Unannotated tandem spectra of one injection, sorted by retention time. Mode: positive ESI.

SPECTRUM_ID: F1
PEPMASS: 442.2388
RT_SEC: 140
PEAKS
213.1251 ... 100, 183.1506 ... 75, 229.1528 ... 65, 211.1446 ... 42, 326.2067 ... 37
200.1367 ... 37, 233.1268 ... 23, 110.0730 ... 22, 217.1136 ... 18, 221.1582 ... 15
327.2102 ... 14, 286.1594 ... 13, 203.1045 ... 13, 86.0952 ... 13, 167.1272 ... 13
214.1368 ... 12, 253.1297 ... 11, 169.1400 ... 11, 141.0986 ... 10, 275.1770 ... 10
328.1190 ... 10, 340.2011 ... 10

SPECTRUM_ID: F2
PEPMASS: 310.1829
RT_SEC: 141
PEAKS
244.1677 ... 100, 217.1343 ... 48, 120.0807 ... 37, 147.1116 ... 33, 226.1558 ... 23
300.1691 ... 14, 70.0651 ... 13, 84.0784 ... 12, 86.0937 ... 11, 166.0788 ... 8
130.0898 ... 7, 104.0536 ... 7, 148.1192 ... 6, 159.0899 ... 6, 215.1507 ... 6
245.1449 ... 6, 116.0707 ... 5, 153.0999 ... 5, 196.0098 ... 5, 199.1186 ... 5
99.0558 ... 5, 228.1594 ... 5

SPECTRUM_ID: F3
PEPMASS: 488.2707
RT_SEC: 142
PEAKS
341.1849 ... 100, 244.1313 ... 88, 217.1354 ... 78, 245.1287 ... 61, 147.0767 ... 22
216.1428 ... 21, 218.1398 ... 15, 70.0699 ... 15, 233.1343 ... 14, 98.0589 ... 14
261.1270 ... 13, 120.0827 ... 13, 342.1873 ... 13, 215.1352 ... 12, 263.1438 ... 12
211.1433 ... 12, 227.1028 ... 12, 156.0837 ... 12, 226.1581 ... 9, 183.1474 ... 8
136.0726 ... 8, 195.1123 ... 8

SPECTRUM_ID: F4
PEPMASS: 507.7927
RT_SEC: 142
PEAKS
217.1216 ... 100, 314.1772 ... 99, 213.1241 ... 32, 266.1274 ... 32, 191.0831 ... 23
215.1424 ... 23, 474.2075 ... 22, 245.1055 ... 21, 476.2482 ... 19, 345.1664 ... 18
155.0911 ... 16, 195.1174 ... 16, 315.1758 ... 16, 346.1630 ... 16, 363.1815 ... 16
235.1218 ... 16, 301.1398 ... 15, 120.0876 ... 14, 491.2370 ... 13, 84.0469 ... 13
171.1522 ... 13, 407.2346 ... 12

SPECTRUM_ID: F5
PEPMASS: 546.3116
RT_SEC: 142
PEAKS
233.1292 ... 100, 261.1243 ... 56, 279.1355 ... 25, 116.0722 ... 20, 136.0794 ... 18
376.1844 ... 18, 262.1252 ... 13, 171.1131 ... 12, 234.1317 ... 9, 215.1341 ... 8
314.1752 ... 8, 244.1295 ... 6, 269.1524 ... 6, 143.1215 ... 5, 70.0654 ... 5
268.1627 ... 5, 344.1514 ... 5, 195.1089 ... 5, 137.0795 ... 4, 272.1547 ... 4
263.1420 ... 4, 378.1925 ... 3

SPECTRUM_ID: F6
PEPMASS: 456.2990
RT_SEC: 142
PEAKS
357.2137 ... 100, 243.1385 ... 95, 226.1201 ... 93, 242.1495 ... 79, 260.1648 ... 50
198.1271 ... 50, 340.1886 ... 40, 197.1293 ... 34, 169.1371 ... 32, 229.1515 ... 17
70.0674 ... 16, 101.0705 ... 15, 115.0907 ... 15, 358.2183 ... 12, 98.0588 ... 10
183.1136 ... 10, 244.1336 ... 9, 84.0458 ... 8, 132.1011 ... 8, 211.1486 ... 8
170.1337 ... 8, 153.1017 ... 7

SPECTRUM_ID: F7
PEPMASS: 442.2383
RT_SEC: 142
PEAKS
229.1574 ... 100, 211.1479 ... 43, 213.1233 ... 41, 183.1490 ... 39, 326.2110 ... 33
129.1053 ... 28, 212.1508 ... 23, 214.1235 ... 16, 197.1313 ... 15, 327.2195 ... 15
86.0964 ... 14, 235.1172 ... 14, 230.1525 ... 13, 172.0623 ... 12, 264.1073 ... 11
140.0710 ... 10, 186.1254 ... 10, 215.1344 ... 10, 251.1584 ... 9, 107.0450 ... 9
70.0670 ... 8, 195.0787 ... 8

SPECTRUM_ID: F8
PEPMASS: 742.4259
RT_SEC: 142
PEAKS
284.1237 ... 100, 397.2111 ... 35, 383.1889 ... 33, 496.2749 ... 31, 468.2849 ... 25
133.0625 ... 20, 314.1732 ... 20, 369.2159 ... 20, 643.3282 ... 19, 243.1375 ... 18
187.0744 ... 17, 355.1919 ... 16, 247.1353 ... 15, 215.1415 ... 14, 230.1152 ... 14
331.1589 ... 14, 217.1185 ... 13, 201.1293 ... 13, 256.1303 ... 13, 244.1623 ... 13
216.0960 ... 12, 595.3500 ... 12

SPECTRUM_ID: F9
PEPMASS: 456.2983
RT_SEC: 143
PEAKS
226.1204 ... 100, 357.2161 ... 74, 242.1513 ... 52, 260.1603 ... 37, 197.1289 ... 35
243.1344 ... 33, 169.1335 ... 32, 198.1245 ... 29, 340.1877 ... 28, 227.1220 ... 13
132.1029 ... 11, 358.2187 ... 10, 115.0860 ... 9, 199.1242 ... 7, 244.1345 ... 7
84.0422 ... 7, 261.1642 ... 7, 129.0623 ... 7, 181.1020 ... 7, 263.1423 ... 6
360.1916 ... 6, 215.1354 ... 5

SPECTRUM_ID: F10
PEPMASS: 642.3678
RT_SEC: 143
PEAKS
226.1205 ... 100, 472.2417 ... 75, 355.1638 ... 52, 473.2385 ... 23, 227.1203 ... 20
375.1888 ... 20, 455.2172 ... 17, 198.1265 ... 15, 356.1613 ... 15, 115.0907 ... 15
70.0640 ... 11, 357.1776 ... 11, 358.1685 ... 9, 314.1706 ... 9, 258.1104 ... 8
247.1242 ... 7, 84.0467 ... 7, 241.0839 ... 7, 412.1788 ... 7, 171.1089 ... 6
212.1031 ... 6, 101.0728 ... 5

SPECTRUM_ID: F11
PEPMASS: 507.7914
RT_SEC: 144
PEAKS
217.1200 ... 100, 314.1794 ... 62, 181.0987 ... 57, 266.1287 ... 50, 474.2137 ... 42
473.2182 ... 40, 363.1789 ... 34, 407.2238 ... 28, 328.1609 ... 27, 491.2315 ... 25
364.1759 ... 24, 110.0732 ... 22, 346.1621 ... 22, 235.1178 ... 21, 345.1642 ... 21
199.1308 ... 20, 120.0763 ... 20, 229.1514 ... 19, 245.1210 ... 18, 310.1757 ... 18
329.1740 ... 17, 209.0984 ... 17

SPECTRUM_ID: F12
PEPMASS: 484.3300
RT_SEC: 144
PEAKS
215.1409 ... 100, 272.1647 ... 58, 155.0826 ... 34, 185.1668 ... 24, 127.0885 ... 22
216.1430 ... 14, 273.1631 ... 9, 169.1366 ... 7, 385.2485 ... 6, 270.1870 ... 5
86.0958 ... 5, 226.1591 ... 5, 213.1629 ... 5, 254.1520 ... 5, 185.0922 ... 4
339.2378 ... 4, 255.1403 ... 4, 156.0917 ... 4, 244.1316 ... 3, 286.1759 ... 3

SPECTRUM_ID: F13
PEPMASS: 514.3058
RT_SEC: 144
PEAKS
229.1565 ... 100, 187.0723 ... 14, 230.1583 ... 12, 159.0778 ... 10, 70.0644 ... 6
183.1507 ... 3, 241.1189 ... 3, 284.1244 ... 3

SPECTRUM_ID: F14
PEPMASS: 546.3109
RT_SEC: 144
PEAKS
233.1299 ... 100, 261.1220 ... 83, 243.1378 ... 28, 70.0659 ... 25, 136.0785 ... 23
245.1287 ... 19, 279.1235 ... 18, 187.1008 ... 17, 273.1129 ... 17, 172.1211 ... 17
215.1377 ... 17, 376.1902 ... 17, 116.0724 ... 16, 171.1107 ... 16, 226.1171 ... 16
333.1497 ... 16, 341.1744 ... 15, 155.1196 ... 14, 234.1324 ... 12, 98.1004 ... 12
104.0527 ... 12, 361.1715 ... 12

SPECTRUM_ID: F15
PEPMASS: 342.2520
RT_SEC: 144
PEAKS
229.1549 ... 100, 86.0964 ... 32, 199.1804 ... 17, 230.1652 ... 15, 183.1513 ... 10
155.0878 ... 7, 327.1621 ... 7, 211.1495 ... 7, 197.1507 ... 7, 225.0987 ... 6
130.0362 ... 6, 105.0694 ... 5, 227.1170 ... 5, 250.1446 ... 5, 70.0271 ... 5
298.2477 ... 5, 129.0931 ... 4, 232.1046 ... 4, 298.1157 ... 4, 110.0732 ... 4
204.1327 ... 4, 70.0697 ... 4

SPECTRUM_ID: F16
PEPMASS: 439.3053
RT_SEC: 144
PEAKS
229.1578 ... 100, 183.1512 ... 92, 211.1443 ... 82, 326.2093 ... 76, 226.1210 ... 28
195.1096 ... 22, 327.2111 ... 21, 212.1603 ... 20, 230.1596 ... 16, 184.1569 ... 16
181.1337 ... 13, 86.0969 ... 13, 211.8818 ... 13, 126.0551 ... 12, 213.1233 ... 11
324.2242 ... 11, 335.1710 ... 11, 98.0562 ... 11, 359.1756 ... 10, 197.0555 ... 10
314.2303 ... 10, 360.2152 ... 10

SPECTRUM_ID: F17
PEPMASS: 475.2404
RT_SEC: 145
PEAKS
229.1565 ... 100, 171.0766 ... 28, 219.0794 ... 27, 230.1585 ... 10, 183.1497 ... 7
104.0536 ... 5, 70.0661 ... 4, 153.0661 ... 3

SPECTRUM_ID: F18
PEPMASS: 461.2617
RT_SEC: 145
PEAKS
229.1561 ... 100, 157.0985 ... 30, 205.1030 ... 22, 263.1403 ... 11, 230.1587 ... 10
183.1514 ... 7, 360.1961 ... 7, 70.0688 ... 6, 169.1389 ... 6, 264.1395 ... 6
197.1270 ... 5, 231.1600 ... 4, 170.1366 ... 4, 160.0759 ... 3, 155.0798 ... 3
158.1075 ... 3, 232.1434 ... 3

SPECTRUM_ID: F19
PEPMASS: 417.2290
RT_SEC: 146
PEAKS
155.0826 ... 100, 127.0887 ... 48, 120.0845 ... 14, 274.1602 ... 10, 156.0833 ... 7
245.1246 ... 7, 302.1537 ... 7, 70.0714 ... 7, 217.1242 ... 5, 216.1290 ... 5
229.1541 ... 5, 244.1649 ... 5, 202.1124 ... 5, 116.0737 ... 5, 226.1613 ... 4
263.1422 ... 4, 271.1953 ... 4, 331.1284 ... 4, 183.1462 ... 4, 275.1564 ... 3
303.1550 ... 3, 128.0916 ... 3

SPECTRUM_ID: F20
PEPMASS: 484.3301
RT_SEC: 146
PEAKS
215.1414 ... 100, 272.1650 ... 48, 155.0828 ... 44, 185.1664 ... 17, 213.1594 ... 10
216.1420 ... 9, 273.1688 ... 8, 72.0792 ... 8, 255.1384 ... 8, 214.1609 ... 7
70.0653 ... 6, 127.0887 ... 6, 226.1573 ... 6, 270.1849 ... 6, 254.1501 ... 5
169.1312 ... 4, 262.1770 ... 4, 86.0977 ... 4, 185.0959 ... 4, 395.2287 ... 4
156.0877 ... 3, 229.1523 ... 3

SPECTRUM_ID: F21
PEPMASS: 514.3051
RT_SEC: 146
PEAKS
229.1555 ... 100, 155.0798 ... 15, 187.0710 ... 15, 169.1280 ... 14, 441.2486 ... 13
280.1801 ... 12, 405.2420 ... 11, 195.0861 ... 10, 211.1402 ... 10, 214.1369 ... 10
230.1624 ... 10, 200.0956 ... 10, 84.0480 ... 10, 212.0952 ... 10, 204.0962 ... 9
244.1274 ... 9, 372.3401 ... 9, 268.1613 ... 8, 318.1972 ... 8, 265.1104 ... 8
310.1197 ... 8, 473.2320 ... 8

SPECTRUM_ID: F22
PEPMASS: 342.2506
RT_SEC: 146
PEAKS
229.1553 ... 100, 183.1498 ... 19, 86.0973 ... 16, 244.1696 ... 14, 245.0896 ... 9
230.1575 ... 8, 156.0895 ... 8, 120.0807 ... 7, 167.0908 ... 7, 197.1399 ... 7
71.0655 ... 7, 70.0697 ... 7, 110.0771 ... 7, 139.0922 ... 6, 214.0863 ... 6
185.1615 ... 6, 193.1382 ... 5, 226.1553 ... 5, 271.0799 ... 5, 84.0831 ... 5
211.1718 ... 5, 243.1376 ... 5

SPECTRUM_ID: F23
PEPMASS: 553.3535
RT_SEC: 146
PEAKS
229.1556 ... 100, 212.1045 ... 40, 230.1578 ... 22, 440.2488 ... 20, 309.1473 ... 18
325.1873 ... 18, 244.1305 ... 17, 183.1505 ... 13, 343.1938 ... 13, 195.0778 ... 11
211.1434 ... 9, 213.1064 ... 8, 326.1931 ... 7, 245.1170 ... 7, 184.1070 ... 6
267.1340 ... 6, 239.1400 ... 5, 214.1236 ... 4, 441.2546 ... 4, 125.0695 ... 4
167.0945 ... 4, 201.1295 ... 4

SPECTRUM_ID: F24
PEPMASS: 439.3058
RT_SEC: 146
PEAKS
229.1561 ... 100, 183.1503 ... 62, 326.2109 ... 60, 211.1466 ... 58, 327.2109 ... 26
230.1556 ... 24, 70.0654 ... 16, 244.1624 ... 9, 324.2313 ... 7, 197.1250 ... 7
127.0589 ... 5, 213.1212 ... 5, 212.1541 ... 5, 245.1251 ... 5, 184.1448 ... 5
290.1033 ... 5, 110.0665 ... 5, 185.1615 ... 5, 306.2369 ... 5, 142.1077 ... 4
185.0800 ... 4, 310.2207 ... 4

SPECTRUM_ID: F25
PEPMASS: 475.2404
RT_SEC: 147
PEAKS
229.1569 ... 100, 171.0773 ... 32, 219.0816 ... 19, 230.1578 ... 15, 172.0798 ... 6
183.1513 ... 5, 217.1355 ... 4, 70.0664 ... 3, 229.0597 ... 3, 231.1636 ... 3

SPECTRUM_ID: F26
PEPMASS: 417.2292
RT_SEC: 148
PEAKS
155.0824 ... 100, 127.0890 ... 55, 120.0847 ... 11, 217.1338 ... 10, 302.1484 ... 6
263.1415 ... 5, 70.0671 ... 5, 161.0738 ... 5, 128.0859 ... 4, 274.1590 ... 3
246.1384 ... 3, 156.0829 ... 3

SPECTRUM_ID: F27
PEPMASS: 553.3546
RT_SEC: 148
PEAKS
229.1565 ... 100, 212.1039 ... 37, 325.1899 ... 25, 309.1472 ... 23, 440.2543 ... 20
211.1449 ... 18, 230.1588 ... 14, 183.1523 ... 14, 343.1964 ... 12, 167.0835 ... 11
326.1856 ... 10, 239.1411 ... 8, 267.1357 ... 8, 195.0797 ... 7, 184.1105 ... 7
308.1631 ... 7, 441.2534 ... 5, 423.2281 ... 5, 405.2099 ... 4, 310.1458 ... 4
422.2436 ... 3, 86.0975 ... 3

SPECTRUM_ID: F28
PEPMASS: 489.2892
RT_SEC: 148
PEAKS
211.1458 ... 100, 233.1309 ... 84, 261.1249 ... 76, 183.1527 ... 74, 279.1388 ... 46
229.1559 ... 32, 136.0770 ... 29, 263.1348 ... 25, 376.1904 ... 18, 262.1223 ... 17
374.2102 ... 15, 212.1447 ... 15, 116.0727 ... 12, 184.1511 ... 11, 234.1313 ... 11
217.1393 ... 9, 235.1371 ... 9, 86.0968 ... 9, 280.1374 ... 9, 137.0787 ... 9
392.2036 ... 8, 244.1285 ... 7

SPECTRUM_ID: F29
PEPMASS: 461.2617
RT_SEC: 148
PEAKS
229.1564 ... 100, 157.0976 ... 19, 205.1014 ... 19, 263.1411 ... 18, 360.1927 ... 16
230.1582 ... 11, 197.1275 ... 9, 70.0670 ... 6, 104.0543 ... 4, 183.1519 ... 4
264.1396 ... 4, 161.0738 ... 4, 158.0981 ... 4, 361.1916 ... 4, 101.0676 ... 3
247.1094 ... 3

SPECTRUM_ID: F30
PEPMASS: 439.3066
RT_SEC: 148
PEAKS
229.1568 ... 100, 326.2100 ... 63, 211.1450 ... 37, 183.1505 ... 29, 327.2105 ... 14
70.0683 ... 13, 230.1584 ... 10, 244.1651 ... 7, 212.1416 ... 6, 255.1697 ... 6
84.0422 ... 6, 86.0976 ... 6, 184.1577 ... 5, 195.1156 ... 5, 98.0586 ... 5
215.1415 ... 4, 337.2339 ... 4, 110.0799 ... 4, 213.0976 ... 3, 237.1030 ... 3
159.0786 ... 3, 316.6754 ... 3

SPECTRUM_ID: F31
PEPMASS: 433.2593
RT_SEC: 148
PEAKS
263.1400 ... 100, 244.1695 ... 56, 245.1270 ... 22, 264.1429 ... 19, 226.1543 ... 14
216.1217 ... 11, 130.1089 ... 9, 159.0900 ... 9, 391.2299 ... 9, 188.0697 ... 8
213.0947 ... 8, 217.1331 ... 8, 326.1943 ... 7, 155.0719 ... 7, 166.0789 ... 7
185.1008 ... 7, 218.1391 ... 7, 229.1523 ... 7, 360.1908 ... 7, 410.2421 ... 7
115.0909 ... 7, 120.0830 ... 7

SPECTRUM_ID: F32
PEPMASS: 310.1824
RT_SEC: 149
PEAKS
244.1672 ... 100, 120.0816 ... 52, 217.1348 ... 48, 70.0672 ... 37, 218.1342 ... 28
130.0876 ... 27, 147.1158 ... 27, 300.1739 ... 23, 104.0554 ... 20, 84.0773 ... 17
199.1277 ... 14, 226.1575 ... 14, 129.1036 ... 10, 245.1463 ... 10, 167.0874 ... 10
227.1316 ... 8, 115.0909 ... 8, 153.1016 ... 8, 85.0855 ... 7, 213.0803 ... 6
181.1414 ... 5, 164.1053 ... 5

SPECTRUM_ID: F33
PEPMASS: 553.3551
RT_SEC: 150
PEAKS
229.1560 ... 100, 212.1053 ... 43, 325.1891 ... 21, 309.1476 ... 19, 440.2513 ... 17
211.1468 ... 14, 230.1595 ... 11, 343.1994 ... 10, 183.1492 ... 10, 326.1828 ... 8
184.1118 ... 7, 167.0819 ... 7, 239.1415 ... 6, 267.1349 ... 6, 195.0801 ... 5
423.2289 ... 5, 307.1783 ... 5, 308.1654 ... 4, 536.3079 ... 4, 292.1276 ... 3

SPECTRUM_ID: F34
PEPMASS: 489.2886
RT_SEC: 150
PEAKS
229.1555 ... 100, 233.1291 ... 80, 211.1449 ... 66, 183.1489 ... 54, 261.1225 ... 48
279.1334 ... 45, 245.1279 ... 44, 136.0756 ... 40, 263.1388 ... 34, 70.0643 ... 16
374.2062 ... 15, 217.1365 ... 15, 235.1487 ... 15, 212.1511 ... 14, 376.1908 ... 13
86.0966 ... 10, 116.0720 ... 10, 280.1393 ... 8, 244.1312 ... 8, 184.1518 ... 8
197.1473 ... 8, 213.1454 ... 7

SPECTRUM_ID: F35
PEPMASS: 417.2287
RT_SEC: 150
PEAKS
155.0806 ... 100, 127.0886 ... 60, 120.0815 ... 13, 116.0719 ... 9, 70.0697 ... 8
217.1374 ... 7, 302.1460 ... 6, 156.0815 ... 6, 244.1655 ... 6, 128.0908 ... 5
216.1336 ... 4, 183.9579 ... 4, 274.1282 ... 3, 263.1358 ... 3, 305.1560 ... 3
215.0480 ... 3, 241.1180 ... 3, 289.0079 ... 3, 147.0739 ... 3, 275.1458 ... 3
361.1835 ... 3

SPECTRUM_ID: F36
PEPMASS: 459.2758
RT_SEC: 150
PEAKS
263.1391 ... 100, 360.1916 ... 77, 169.1337 ... 55, 197.1301 ... 19, 229.1554 ... 14
264.1414 ... 14, 361.2016 ... 14, 70.0676 ... 11, 98.0625 ... 10, 348.1943 ... 7
266.1388 ... 7, 138.0493 ... 7, 217.1313 ... 6, 201.1295 ... 5, 170.1449 ... 5
221.1001 ... 4, 319.1758 ... 4, 198.1306 ... 4, 215.1415 ... 4, 230.1603 ... 4
245.1095 ... 4, 120.0793 ... 4

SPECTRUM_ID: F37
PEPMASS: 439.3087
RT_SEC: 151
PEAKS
229.1572 ... 100, 326.2109 ... 81, 183.1512 ... 36, 211.1452 ... 25, 327.2132 ... 19
230.1609 ... 14, 86.0977 ... 9, 70.0666 ... 7, 195.1125 ... 6, 98.0606 ... 6
126.0577 ... 4, 308.1950 ... 3, 212.1531 ... 3, 184.1567 ... 3, 167.1577 ... 3

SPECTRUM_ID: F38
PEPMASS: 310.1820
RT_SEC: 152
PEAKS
244.1656 ... 100, 147.1137 ... 66, 217.1331 ... 53, 129.1003 ... 41, 130.0855 ... 39
70.0673 ... 24, 226.1510 ... 23, 246.1786 ... 19, 120.0833 ... 16, 73.9088 ... 13
153.1019 ... 12, 297.1041 ... 11, 149.0828 ... 11, 298.1047 ... 11, 84.0773 ... 10
193.1029 ... 10, 307.6777 ... 10, 211.0940 ... 9, 106.0543 ... 9, 306.1367 ... 9
181.0938 ... 8, 227.1410 ... 8

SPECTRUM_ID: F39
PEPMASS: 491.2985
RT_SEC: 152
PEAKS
229.1573 ... 100, 136.0761 ... 22, 245.1308 ... 14, 235.1444 ... 12, 230.1578 ... 9
263.1450 ... 9, 246.1303 ... 6, 236.1490 ... 6, 183.1485 ... 5, 116.0777 ... 5
70.0641 ... 4, 233.1300 ... 4, 211.1460 ... 4, 190.1208 ... 3, 201.1247 ... 3
261.1303 ... 3, 264.1401 ... 3

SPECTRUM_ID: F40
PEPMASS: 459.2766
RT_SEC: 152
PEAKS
263.1396 ... 100, 360.1936 ... 71, 169.1335 ... 48, 264.1447 ... 22, 348.1902 ... 11
70.0659 ... 11, 229.1541 ... 11, 197.1299 ... 10, 361.2022 ... 9, 195.1066 ... 8
185.1617 ... 6, 153.1335 ... 6, 251.1437 ... 5, 98.0606 ... 5, 213.1329 ... 4
230.0990 ... 4, 198.1259 ... 3, 366.2014 ... 3, 203.1268 ... 3, 364.1454 ... 3
260.1524 ... 3

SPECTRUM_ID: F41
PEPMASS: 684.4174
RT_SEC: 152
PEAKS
230.1167 ... 100, 243.1353 ... 81, 356.2174 ... 49, 215.1380 ... 18, 185.1654 ... 12
455.2868 ... 12, 86.0949 ... 8, 231.1207 ... 7, 244.1383 ... 7, 211.1470 ... 6
357.2354 ... 5, 328.2173 ... 5, 427.2940 ... 4, 456.2811 ... 4, 133.0603 ... 4
197.1336 ... 4, 370.2033 ... 4, 183.1493 ... 3, 268.0974 ... 3

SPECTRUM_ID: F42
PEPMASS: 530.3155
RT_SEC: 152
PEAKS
229.1566 ... 100, 155.0826 ... 35, 217.1346 ... 20, 127.0896 ... 19, 245.1244 ... 15
70.0693 ... 13, 246.1286 ... 11, 383.2271 ... 7, 286.1843 ... 7, 156.0920 ... 7
230.1602 ... 6, 316.1654 ... 6, 384.2286 ... 6, 383.1300 ... 6, 303.1552 ... 5
218.1371 ... 5, 203.0959 ... 5, 220.0920 ... 5, 188.0873 ... 5, 196.1083 ... 5
120.0878 ... 4, 360.2153 ... 4

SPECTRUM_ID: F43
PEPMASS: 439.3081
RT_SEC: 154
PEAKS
229.1565 ... 100, 326.2093 ... 72, 183.1497 ... 28, 211.1443 ... 17, 230.1598 ... 13
70.0665 ... 12, 327.2117 ... 11, 86.0977 ... 7, 126.0559 ... 6, 98.0609 ... 5
195.1121 ... 5, 184.1554 ... 4

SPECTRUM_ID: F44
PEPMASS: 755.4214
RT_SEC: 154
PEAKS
212.1043 ... 100, 229.1570 ... 92, 440.2516 ... 78, 441.2549 ... 15, 230.1564 ... 12
343.1989 ... 11, 309.1500 ... 11, 184.1100 ... 9, 316.1520 ... 9, 413.2017 ... 7
423.2234 ... 7, 195.0769 ... 7, 527.2459 ... 7, 213.1101 ... 6, 264.1343 ... 5
167.0848 ... 5, 203.0663 ... 5, 86.0971 ... 4, 553.3284 ... 4, 510.2100 ... 4
270.1453 ... 4, 326.1801 ... 4

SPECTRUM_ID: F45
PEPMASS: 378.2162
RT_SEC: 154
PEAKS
167.0812 ... 100, 229.1525 ... 63, 157.0620 ... 54, 184.1061 ... 53, 86.0975 ... 33
212.1037 ... 24, 203.0689 ... 20, 300.1197 ... 19, 244.1724 ... 18, 211.1005 ... 18
115.0567 ... 17, 120.0860 ... 16, 309.1493 ... 16, 195.0832 ... 15, 70.0654 ... 15
131.0849 ... 13, 201.1260 ... 13, 262.1458 ... 13, 175.0703 ... 13, 298.1617 ... 13
308.1731 ... 12, 125.0816 ... 12

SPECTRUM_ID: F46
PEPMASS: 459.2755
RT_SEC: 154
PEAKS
263.1387 ... 100, 360.1925 ... 70, 169.1347 ... 52, 197.1309 ... 34, 361.1974 ... 25
264.1418 ... 18, 229.1573 ... 8, 70.0639 ... 8, 251.1527 ... 7, 213.1175 ... 7
170.1399 ... 6, 183.1548 ... 6, 166.0872 ... 5, 400.3488 ... 5, 244.1027 ... 5
195.1164 ... 4, 202.1160 ... 4, 245.1250 ... 4, 413.2686 ... 4, 98.0625 ... 4
127.0445 ... 4, 253.1577 ... 4

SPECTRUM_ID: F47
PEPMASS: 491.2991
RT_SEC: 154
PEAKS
229.1561 ... 100, 235.1469 ... 22, 136.0771 ... 21, 230.1613 ... 12, 217.1348 ... 8
263.1401 ... 7, 344.1856 ... 7, 199.1056 ... 7, 227.0994 ... 6, 227.1702 ... 6
183.1248 ... 6, 376.1731 ... 6, 114.0970 ... 5, 216.1263 ... 4, 70.0644 ... 4
120.0858 ... 4, 389.9594 ... 4, 329.1595 ... 4, 212.1387 ... 4, 294.7028 ... 4
377.1646 ... 4, 281.1091 ... 3

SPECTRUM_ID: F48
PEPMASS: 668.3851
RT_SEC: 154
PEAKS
229.1561 ... 100, 212.1041 ... 58, 440.2524 ... 32, 213.1058 ... 12, 441.2509 ... 11
230.1612 ... 11, 343.1995 ... 10, 167.0846 ... 7, 184.1083 ... 7, 201.1222 ... 6
195.0795 ... 6, 309.1464 ... 5, 326.1789 ... 5, 310.1464 ... 4, 211.1387 ... 4
394.2458 ... 3, 70.0639 ... 3

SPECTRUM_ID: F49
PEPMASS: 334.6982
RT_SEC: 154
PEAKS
201.1245 ... 100, 212.1040 ... 50, 239.1400 ... 44, 167.0824 ... 40, 156.1014 ... 39
229.1571 ... 35, 184.1098 ... 32, 309.1499 ... 24, 195.0762 ... 24, 70.0639 ... 22
125.0695 ... 17, 264.1461 ... 17, 202.1286 ... 16, 263.1460 ... 14, 86.0970 ... 14
87.0604 ... 11, 168.0878 ... 11, 183.1119 ... 11, 310.1591 ... 11, 166.0924 ... 10
189.1289 ... 10, 298.1706 ... 10

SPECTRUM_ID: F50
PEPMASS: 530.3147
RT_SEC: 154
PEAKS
229.1557 ... 100, 155.0812 ... 26, 217.1333 ... 19, 230.1564 ... 17, 127.0903 ... 14
211.1402 ... 10, 245.1290 ... 10, 263.1357 ... 10, 383.2223 ... 9, 286.1791 ... 7
201.1475 ... 6, 70.0663 ... 5, 169.1404 ... 5, 212.1138 ... 4, 218.1376 ... 4
167.1155 ... 4, 187.1360 ... 4, 431.2243 ... 4, 215.1415 ... 3, 287.1687 ... 3
355.2001 ... 3, 302.1506 ... 3

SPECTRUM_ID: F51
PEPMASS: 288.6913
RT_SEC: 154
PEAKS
223.1550 ... 100, 110.0718 ... 92, 178.1332 ... 32, 224.1529 ... 32, 251.1597 ... 22
70.0656 ... 19, 179.1370 ... 13, 158.0626 ... 12, 116.0841 ... 12, 95.0625 ... 12
127.0912 ... 11, 163.1188 ... 10, 86.0997 ... 10, 183.1635 ... 10, 81.0428 ... 10
123.0533 ... 9, 181.9836 ... 9, 149.1061 ... 9, 175.0855 ... 9, 191.0886 ... 9
70.9366 ... 8, 184.0703 ... 8

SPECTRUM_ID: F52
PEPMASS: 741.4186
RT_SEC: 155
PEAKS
230.1156 ... 100, 512.2848 ... 62, 484.2892 ... 51, 365.2228 ... 33, 252.1365 ... 28
155.0817 ... 26, 485.2998 ... 21, 337.2254 ... 20, 183.1497 ... 17, 594.3224 ... 17
284.1364 ... 16, 440.2404 ... 15, 217.1357 ... 14, 229.1531 ... 14, 302.1520 ... 13
513.2889 ... 12, 240.1755 ... 12, 211.1436 ... 11, 371.2055 ... 9, 245.1334 ... 9
400.1958 ... 8, 127.0876 ... 7

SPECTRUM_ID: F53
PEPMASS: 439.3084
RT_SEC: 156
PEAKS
229.1558 ... 100, 326.2085 ... 67, 211.1439 ... 48, 183.1501 ... 46, 86.0982 ... 13
230.1559 ... 10, 327.2122 ... 10, 70.0671 ... 9, 116.0714 ... 9, 184.1525 ... 8
195.1089 ... 7, 212.1458 ... 5, 98.0609 ... 5

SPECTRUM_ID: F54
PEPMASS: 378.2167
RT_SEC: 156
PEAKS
229.1552 ... 100, 157.0643 ... 59, 167.0789 ... 46, 70.0666 ... 44, 212.1033 ... 43
203.0700 ... 37, 309.1482 ... 24, 201.1241 ... 22, 184.1079 ... 22, 195.0794 ... 22
175.0751 ... 21, 86.0948 ... 19, 120.0876 ... 19, 125.0726 ... 17, 316.1577 ... 14
217.1408 ... 13, 230.1631 ... 13, 213.1038 ... 13, 267.1338 ... 13, 155.0797 ... 13
211.1433 ... 13, 308.1578 ... 13

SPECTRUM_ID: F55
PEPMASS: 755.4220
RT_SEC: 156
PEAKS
229.1553 ... 100, 212.1034 ... 86, 440.2521 ... 61, 441.2474 ... 19, 230.1605 ... 14
184.1081 ... 13, 316.1505 ... 10, 343.1996 ... 9, 203.0671 ... 7, 413.2033 ... 6
167.0793 ... 6, 195.0798 ... 5, 86.0970 ... 5, 325.1932 ... 5, 213.1065 ... 4
309.1488 ... 4, 300.1262 ... 4, 326.1775 ... 4, 385.2036 ... 4, 264.1422 ... 3
354.1675 ... 3, 527.2482 ... 3

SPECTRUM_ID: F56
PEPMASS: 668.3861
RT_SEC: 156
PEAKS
229.1562 ... 100, 212.1038 ... 69, 440.2498 ... 37, 184.1047 ... 21, 167.0827 ... 13
195.0758 ... 11, 326.1708 ... 11, 441.2437 ... 8, 309.1491 ... 7, 201.1232 ... 6
213.1070 ... 6, 245.1191 ... 6, 230.1602 ... 5, 267.1384 ... 5, 343.1986 ... 5
284.1521 ... 4, 377.2227 ... 4, 86.0996 ... 4, 239.1406 ... 4, 310.1671 ... 4
231.1700 ... 3, 406.9178 ... 3

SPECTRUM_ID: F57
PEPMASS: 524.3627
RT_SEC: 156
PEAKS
169.1349 ... 100, 197.1298 ... 90, 185.1651 ... 32, 213.1607 ... 27, 310.2136 ... 23
215.1405 ... 12, 312.1957 ... 11, 116.0702 ... 10, 326.2139 ... 9, 211.1462 ... 8
229.1547 ... 5, 425.2758 ... 5, 170.1374 ... 5, 198.1338 ... 5, 195.1055 ... 5
183.1509 ... 4, 311.2156 ... 3

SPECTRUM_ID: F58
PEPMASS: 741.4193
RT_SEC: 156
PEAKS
230.1151 ... 100, 512.2880 ... 84, 337.2253 ... 76, 484.2905 ... 69, 365.2190 ... 54
155.0832 ... 52, 183.1516 ... 47, 245.1301 ... 27, 440.2564 ... 27, 485.2937 ... 27
211.1466 ... 23, 594.3262 ... 20, 399.2045 ... 18, 338.2287 ... 18, 302.1539 ... 17
326.2070 ... 16, 513.2849 ... 16, 231.1194 ... 15, 252.1329 ... 13, 229.1451 ... 12
188.1417 ... 12, 219.1236 ... 12

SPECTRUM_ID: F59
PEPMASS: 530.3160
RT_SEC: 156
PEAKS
229.1550 ... 100, 127.0877 ... 25, 217.1351 ... 24, 155.0835 ... 16, 245.1282 ... 15
286.1735 ... 14, 383.2280 ... 11, 302.1467 ... 11, 230.1572 ... 9, 70.0664 ... 9
215.1413 ... 8, 244.1381 ... 7, 399.1889 ... 7, 121.0921 ... 6, 218.1340 ... 5
184.1567 ... 5, 171.1105 ... 5, 251.1484 ... 5, 268.1736 ... 4, 143.1227 ... 4
337.2220 ... 4, 86.0996 ... 4

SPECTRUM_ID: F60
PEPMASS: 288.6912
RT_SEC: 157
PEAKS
110.0735 ... 100, 223.1547 ... 81, 178.1343 ... 80, 116.0723 ... 27, 251.1531 ... 16
86.0983 ... 16, 95.0647 ... 14, 111.0759 ... 14, 179.1397 ... 13, 206.1301 ... 12
218.1246 ... 11, 264.1355 ... 10, 136.0835 ... 9, 224.1652 ... 8, 165.0619 ... 8
237.1225 ... 8, 139.0620 ... 7, 140.1465 ... 7, 193.1349 ... 7, 93.0474 ... 7
130.0652 ... 7, 81.0485 ... 6

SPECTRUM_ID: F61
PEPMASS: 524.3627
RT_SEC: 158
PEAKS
197.1295 ... 100, 169.1353 ... 82, 213.1599 ... 25, 310.2167 ... 20, 185.1662 ... 20
312.1961 ... 16, 198.1350 ... 11, 211.1442 ... 11, 116.0726 ... 11, 170.1374 ... 10
215.1409 ... 9, 311.2163 ... 6, 229.1544 ... 5, 212.1473 ... 5, 326.2125 ... 5
186.1688 ... 5, 183.1499 ... 4, 217.1331 ... 4, 171.1475 ... 3, 70.0662 ... 3
296.1989 ... 3

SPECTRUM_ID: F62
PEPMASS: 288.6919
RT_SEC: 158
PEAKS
110.0734 ... 100, 223.1555 ... 54, 178.1342 ... 49, 251.1505 ... 25, 116.0722 ... 23
95.0592 ... 11, 206.1280 ... 8, 151.1285 ... 7, 86.0981 ... 7, 224.1589 ... 7
70.0713 ... 6, 111.0696 ... 5, 179.1371 ... 5, 252.1478 ... 5, 93.0448 ... 5
233.1348 ... 4, 225.1784 ... 4, 138.0641 ... 4, 136.0569 ... 4, 220.1414 ... 4
171.0605 ... 3, 286.1971 ... 3

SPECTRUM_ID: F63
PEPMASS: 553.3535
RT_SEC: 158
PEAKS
326.2087 ... 100, 229.1557 ... 67, 327.2116 ... 18, 200.1398 ... 14, 211.1484 ... 7
86.0996 ... 6, 228.1323 ... 5, 344.1855 ... 5, 245.1239 ... 5, 183.1184 ... 5
230.1599 ... 5, 195.1122 ... 4, 196.1169 ... 3, 244.1272 ... 3

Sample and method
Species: Pseudomonas aeruginosa
MS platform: microTOF LC
Strain: PA14
Genotype: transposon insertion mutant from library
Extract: ethyl acetate/methanol
Study: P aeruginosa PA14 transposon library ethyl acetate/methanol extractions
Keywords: proteomics
